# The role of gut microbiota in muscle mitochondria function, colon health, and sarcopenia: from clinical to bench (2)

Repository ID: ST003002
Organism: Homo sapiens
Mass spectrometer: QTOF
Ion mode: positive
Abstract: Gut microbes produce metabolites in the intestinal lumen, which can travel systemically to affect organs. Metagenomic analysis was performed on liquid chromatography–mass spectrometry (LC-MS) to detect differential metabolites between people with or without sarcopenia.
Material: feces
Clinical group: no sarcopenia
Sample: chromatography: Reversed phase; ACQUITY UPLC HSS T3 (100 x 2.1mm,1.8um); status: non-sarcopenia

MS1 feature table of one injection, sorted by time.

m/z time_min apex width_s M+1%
194.118 2.11 4.6e2 13 -
234.078 2.11 3.5e2 3 -
272.124 2.11 3.3e2 2 -
248.129 2.11 3.0e2 3 -
260.160 2.11 2.7e2 2 -
306.181 2.12 1.3e3 4 -
267.134 2.12 1.2e3 8 -
312.202 2.12 9.3e2 3 -
251.102 2.12 4.8e2 10 -
206.118 2.12 3.3e2 10 -
240.124 2.12 3.3e2 7 -
273.191 2.13 1.3e3 4 -
290.139 2.13 7.5e2 10 -
325.176 2.13 6.3e2 4 -
265.117 2.13 4.0e2 6 -
306.136 2.13 3.9e2 3 -
113.060 2.13 2.9e2 5 -
226.108 2.14 9.5e2 7 -
251.145 2.14 6.5e2 8 -
146.118 2.14 6.3e2 4 -
100.112 2.14 5.5e2 3 -
293.150 2.14 4.3e2 16 -
273.144 2.14 4.2e2 3 -
206.081 2.14 3.6e2 3 -
239.090 2.14 3.4e2 7 -
236.128 2.14 3.2e2 4 -
293.063 2.14 1.3e3 3 -
152.106 2.14 5.3e2 5 -
256.128 2.14 3.6e2 2 -
239.139 2.15 9.1e2 7 -
152.071 2.15 3.4e2 3 -
305.119 2.15 3.3e2 3 -
363.199 2.16 5.6e2 2 -
341.217 2.16 4.6e2 2 -
164.093 2.16 4.4e2 3 -
332.217 2.16 4.4e2 2 -
185.103 2.17 5.5e2 4 -
132.102 2.17 5.4e2 11 -
236.093 2.17 5.1e2 15 -
294.143 2.17 4.8e2 3 -
288.124 2.17 4.8e2 11 -
170.081 2.17 4.5e2 3 -
390.652 2.17 3.6e2 6 -
115.954 2.17 2.8e2 4 -
101.008 2.17 2.7e2 9 -
260.053 2.18 8.7e2 5 -
68.995 2.18 7.3e2 77 -
223.107 2.18 7.3e2 4 -
257.149 2.18 5.2e2 4 -
269.120 2.18 4.3e2 3 -
156.139 2.18 5.1e2 3 -
142.050 2.18 4.6e2 4 -
289.119 2.18 4.2e2 4 -
114.056 2.18 4.0e2 4 -
84.045 2.18 3.7e2 5 -
331.197 2.18 3.6e2 5 -
224.128 2.18 3.6e2 13 -
309.144 2.18 3.2e2 3 -
304.186 2.19 4.2e2 5 -
268.118 2.19 3.7e2 4 -
228.069 2.19 3.0e2 2 -
278.105 2.19 2.9e2 5 -
216.123 2.20 4.6e2 4 -
177.949 2.20 4.4e2 65 -
74.932 2.20 3.0e2 7 -
141.091 2.20 2.9e2 2 -
331.949 2.20 2.7e2 4 -
306.171 2.21 1.1e3 3 -
260.092 2.21 7.6e2 3 -
194.038 2.21 4.6e2 4 -
197.080 2.21 3.9e2 15 -
255.084 2.21 3.8e2 6 -
215.092 2.21 3.7e2 10 -
240.085 2.21 3.7e2 5 -
97.065 2.21 3.6e2 13 -
116.071 2.22 7.7e2 22 -
237.123 2.22 6.4e2 5 -
307.169 2.22 4.9e2 8 -
184.079 2.22 3.6e2 3 -
329.149 2.22 3.6e2 7 -
228.101 2.23 4.1e2 3 -
194.067 2.23 5.7e2 2 -
195.112 2.23 5.2e2 2 -
112.075 2.23 5.1e2 3 -
302.207 2.23 5.0e2 5 -
208.133 2.23 3.3e2 3 -
87.044 2.23 2.4e2 2 -
170.056 2.24 9.0e2 2 -
222.076 2.24 6.7e2 7 -
288.191 2.24 5.1e2 3 -
127.039 2.24 5.0e2 9 -
255.170 2.24 4.3e2 6 -
184.134 2.25 1.3e3 4 -
267.070 2.25 7.0e2 3 -
236.102 2.25 5.8e2 5 -
234.123 2.25 4.2e2 2 -
157.086 2.25 2.9e2 3 -
207.111 2.26 1.0e3 3 -
126.091 2.26 7.2e2 3 -
262.108 2.26 6.6e2 6 -
251.139 2.27 8.7e2 6 -
283.127 2.27 7.2e2 5 -
162.054 2.27 6.8e2 5 -
208.060 2.27 5.1e2 3 -
197.079 2.27 4.4e2 3 -
181.086 2.27 4.1e2 10 -
176.070 2.27 3.5e2 5 -
167.070 2.27 3.1e2 5 -
193.085 2.27 2.8e2 4 -
204.122 2.27 2.3e2 2 -
323.122 2.28 5.6e2 6 -
292.119 2.28 4.3e2 12 -
227.139 2.28 4.1e2 4 -
143.019 2.28 3.7e2 11 -
240.131 2.28 3.6e2 2 -
195.064 2.28 3.1e2 11 -
334.132 2.28 2.9e2 4 -
259.176 2.28 9.3e2 4 -
168.041 2.28 7.8e2 3 -
283.165 2.28 7.4e2 4 -
296.158 2.28 4.0e2 3 -
318.141 2.28 3.2e2 4 -
78.023 2.28 2.9e2 4 -
249.123 2.28 2.9e2 4 -
142.061 2.29 1.2e3 3 -
238.107 2.29 8.9e2 4 -
246.112 2.29 5.6e2 9 -
293.155 2.29 4.9e2 5 -
272.233 2.29 4.8e2 3 -
243.170 2.29 4.6e2 6 -
230.175 2.29 4.3e2 3 -
71.953 2.29 4.0e2 21 -
280.118 2.29 3.4e2 9 -
336.190 2.29 3.3e2 3 -
158.938 2.29 2.8e2 5 -
142.087 2.30 5.3e2 3 -
160.097 2.30 5.1e2 3 -
170.082 2.30 4.3e2 2 -
200.092 2.30 3.6e2 3 -
276.118 2.30 3.5e2 3 -
90.056 2.30 3.5e2 2 -
196.096 2.30 3.4e2 3 -
309.145 2.30 3.4e2 5 -
213.117 2.30 3.3e2 6 -
61.527 2.30 3.2e2 5 -
100.973 2.30 2.9e2 4 -
253.128 2.31 1.1e3 3 -
237.159 2.31 9.9e2 4 -
105.070 2.31 9.1e2 3 -
122.096 2.31 6.3e2 6 -
270.154 2.31 4.4e2 2 -
286.175 2.31 4.2e2 4 -
306.135 2.31 4.0e2 11 -
194.118 2.31 3.7e2 2 -
94.065 2.31 3.5e2 6 -
113.060 2.31 3.3e2 4 -
241.108 2.31 2.9e2 3 -
332.180 2.31 2.7e2 3 -
223.094 2.32 8.2e2 5 -
192.067 2.32 8.0e2 3 -
303.154 2.32 5.4e2 2 -
304.156 2.32 4.9e2 24 -
308.158 2.32 4.7e2 8 -
274.201 2.33 1.2e3 3 -
265.155 2.33 7.5e2 4 -
257.149 2.33 4.8e2 3 -
301.136 2.33 4.5e2 5 -
180.101 2.33 3.7e2 3 -
346.165 2.33 3.6e2 3 -
321.145 2.33 3.3e2 2 -
86.061 2.33 3.1e2 4 -
180.978 2.33 1.2e3 166 -
303.136 2.33 5.4e2 5 -
77.039 2.33 3.3e2 5 -
200.023 2.33 3.1e2 3 -
251.090 2.33 3.1e2 3 -
300.180 2.34 1.0e3 4 -
266.125 2.34 1.0e3 2 -
203.139 2.34 9.1e2 3 -
174.059 2.34 8.2e2 3 -
316.118 2.34 7.6e2 5 -
224.093 2.34 5.4e2 3 -
313.118 2.34 3.4e2 2 -
143.020 2.34 3.0e2 3 -
311.160 2.34 2.7e2 6 -
319.132 2.34 2.3e2 3 -
191.089 2.35 1.2e3 4 -
218.139 2.35 6.3e2 2 -
197.089 2.35 5.2e2 3 -
240.087 2.35 3.2e2 2 -
219.113 2.35 2.8e2 3 -
285.134 2.36 9.1e2 4 -
236.092 2.36 7.9e2 3 -
240.123 2.36 4.3e2 2 -
291.136 2.36 3.2e2 11 -
255.113 2.37 1.1e3 3 -
347.124 2.37 3.7e2 4 -
255.115 2.38 8.1e2 6 -
144.080 2.38 4.0e2 2 -
132.081 2.38 3.3e2 2 -
89.060 2.38 8.7e2 3 -
133.086 2.38 8.5e2 2 -
146.062 2.38 6.6e2 7 -
249.123 2.38 3.2e2 2 -
277.154 2.39 6.3e2 3 -
253.153 2.39 6.2e2 4 -
160.076 2.39 4.4e2 6 -
293.113 2.39 3.1e2 3 -
159.092 2.39 3.0e2 2 -
185.012 2.40 9.8e2 3 -
146.118 2.40 8.8e2 7 -
256.082 2.40 7.2e2 3 -
279.170 2.40 5.3e2 5 -
323.122 2.40 4.6e2 2 -
245.150 2.40 4.4e2 2 -
56.966 2.40 4.0e2 13 -
301.138 2.40 3.9e2 2 -
226.108 2.40 3.6e2 2 -
259.997 2.40 3.6e2 2 -
171.033 2.41 8.7e2 3 -
153.022 2.41 6.4e2 2 -
246.018 2.41 4.6e2 2 -
69.070 2.41 4.5e2 2 -
177.050 2.41 4.3e2 2 -
269.149 2.41 3.9e2 8 -
197.080 2.41 3.5e2 7 -
258.218 2.42 7.2e2 3 -
115.076 2.42 6.4e2 3 -
233.150 2.42 4.9e2 4 -
152.071 2.42 4.5e2 2 -
281.150 2.42 4.1e2 18 -
306.134 2.42 4.0e2 12 -
252.123 2.43 7.4e2 5 -
296.206 2.43 6.2e2 3 -
119.073 2.43 5.2e2 2 -
91.055 2.43 4.8e2 10 -
309.180 2.43 3.3e2 4 -
224.091 2.43 3.2e2 3 -
187.144 2.43 5.9e2 3 -
118.066 2.43 5.6e2 5 -
167.070 2.43 5.0e2 5 -
194.118 2.43 4.8e2 2 -
141.006 2.43 3.9e2 7 -
306.177 2.43 3.5e2 2 -
137.060 2.43 3.5e2 14 -
210.076 2.43 3.4e2 3 -
155.070 2.43 3.4e2 25 -
225.074 2.44 6.4e2 2 -
253.071 2.44 4.6e2 2 -
86.061 2.44 3.6e2 5 -
143.019 2.44 2.9e2 4 -
199.095 2.45 6.1e2 44 -
213.043 2.45 5.7e2 3 -
279.206 2.45 4.3e2 2 -
252.160 2.45 3.4e2 2 -
250.109 2.45 2.9e2 2 -
291.139 2.45 2.9e2 6 -
309.036 2.46 8.5e2 3 -
139.075 2.46 4.8e2 45 -
243.086 2.46 3.6e2 3 -
114.091 2.46 3.0e2 5 -
305.152 2.46 2.7e2 3 -
254.139 2.47 1.2e3 6 -
276.124 2.47 5.7e2 10 -
273.124 2.47 5.5e2 4 -
227.091 2.47 2.9e2 3 -
294.191 2.47 2.9e2 2 -
144.048 2.48 6.0e2 2 -
268.164 2.48 4.0e2 2 -
197.085 2.48 3.8e2 3 -
192.138 2.48 8.8e2 5 -
241.106 2.48 4.7e2 21 -
255.119 2.48 4.5e2 6 -
297.144 2.48 3.3e2 9 -
153.091 2.49 9.5e2 27 -
187.180 2.49 9.5e2 3 -
296.161 2.49 5.1e2 3 -
113.060 2.49 4.3e2 10 -
218.117 2.49 4.0e2 5 -
182.079 2.49 3.9e2 5 -
186.149 2.50 6.7e2 2 -
466.160 2.50 4.8e2 2 -
412.280 2.50 4.8e2 3 -
311.160 2.50 4.7e2 4 -
277.120 2.50 4.4e2 9 -
304.118 2.50 4.2e2 4 -
272.937 2.50 3.9e2 37 -
236.092 2.50 3.7e2 2 -
217.155 2.51 4.2e2 2 -
171.101 2.51 4.1e2 19 -
303.136 2.51 3.6e2 5 -
318.139 2.51 3.6e2 12 -
280.119 2.51 3.1e2 3 -
102.092 2.52 5.9e2 3 -
248.139 2.53 1.3e3 4 -
81.070 2.53 6.5e2 13 -
127.075 2.53 5.7e2 25 -
251.089 2.53 5.6e2 10 -
122.964 2.53 5.5e2 63 -
255.134 2.53 4.0e2 6 -
87.044 2.53 3.0e2 8 -
250.144 2.53 2.7e2 3 -
209.079 2.53 6.6e2 27 -
271.165 2.53 4.3e2 10 -
239.090 2.53 3.9e2 23 -
303.170 2.53 3.5e2 3 -
211.096 2.54 8.4e2 20 -
183.102 2.54 5.0e2 24 -
258.112 2.54 4.3e2 5 -
321.145 2.54 3.9e2 5 -
300.145 2.54 3.8e2 8 -
325.175 2.54 3.6e2 2 -
302.138 2.54 3.0e2 11 -
246.113 2.54 2.6e2 2 -
120.081 2.55 8.0e2 4 -
264.159 2.55 7.3e2 4 -
190.049 2.55 5.4e2 3 -
285.130 2.55 3.5e2 5 -
313.154 2.56 9.8e2 4 -
292.163 2.56 4.1e2 3 -
158.937 2.56 3.0e2 5 -
214.122 2.57 1.1e3 4 -
314.207 2.57 9.1e2 4 -
308.137 2.57 6.1e2 3 -
181.086 2.57 4.0e2 17 -
150.128 2.58 1.3e3 10 -
223.096 2.58 5.7e2 6 -
324.145 2.58 4.6e2 5 -
200.106 2.58 3.7e2 2 -
293.112 2.58 3.5e2 3 -
306.180 2.58 3.2e2 3 -
280.128 2.58 6.6e2 3 -
274.107 2.58 5.6e2 6 -
109.065 2.58 4.6e2 18 -
210.149 2.58 4.2e2 2 -
182.099 2.58 3.7e2 4 -
211.058 2.58 3.6e2 2 -
155.107 2.58 3.0e2 6 -
367.149 2.58 2.6e2 3 -
77.039 2.58 2.6e2 3 -
285.144 2.59 9.3e2 4 -
386.228 2.59 6.7e2 3 -
316.223 2.59 6.7e2 4 -
197.118 2.59 5.0e2 15 -
273.086 2.59 4.5e2 2 -
107.049 2.59 3.7e2 6 -
309.180 2.59 3.6e2 6 -
217.155 2.60 1.0e3 4 -
202.083 2.60 9.7e2 3 -
102.091 2.60 8.9e2 3 -
95.049 2.60 7.4e2 27 -
249.124 2.60 4.7e2 5 -
309.154 2.60 4.4e2 2 -
203.117 2.60 3.8e2 4 -
111.044 2.60 3.7e2 29 -
331.135 2.60 3.4e2 2 -
253.154 2.60 3.2e2 4 -
141.005 2.60 2.7e2 3 -
114.092 2.61 1.1e3 5 -
172.989 2.61 5.2e2 5 -
240.123 2.61 4.2e2 5 -
255.122 2.61 4.2e2 6 -
320.143 2.61 4.2e2 3 -
215.091 2.61 3.4e2 3 -
248.091 2.61 2.7e2 3 -
86.097 2.62 1.3e3 4 -
207.149 2.62 7.9e2 3 -
297.152 2.62 7.4e2 3 -
151.075 2.62 6.9e2 31 -
297.180 2.62 4.5e2 3 -
225.112 2.62 3.6e2 11 -
267.168 2.62 3.4e2 4 -
125.060 2.62 3.3e2 2 -
333.154 2.62 3.1e2 3 -
261.127 2.62 3.0e2 4 -
143.020 2.62 2.9e2 4 -
235.097 2.62 2.8e2 5 -
253.106 2.63 7.0e2 25 -
193.084 2.63 5.8e2 51 -
243.170 2.63 5.8e2 3 -
84.081 2.63 3.6e2 18 -
214.108 2.64 6.1e2 3 -
359.227 2.64 5.4e2 3 -
290.140 2.64 4.3e2 11 -
229.154 2.64 3.4e2 2 -
272.128 2.64 3.1e2 5 -
236.092 2.64 2.8e2 2 -
293.150 2.65 9.9e2 4 -
182.082 2.65 4.3e2 3 -
287.206 2.65 3.5e2 4 -
130.065 2.65 2.8e2 12 -
228.068 2.66 1.0e3 3 -
138.055 2.66 5.0e2 4 -
71.953 2.66 3.6e2 2 -
301.121 2.66 3.2e2 3 -
260.126 2.66 2.8e2 6 -
89.060 2.67 5.5e2 3 -
255.131 2.67 4.3e2 2 -
258.112 2.67 3.4e2 7 -
126.022 2.68 3.6e2 9 -
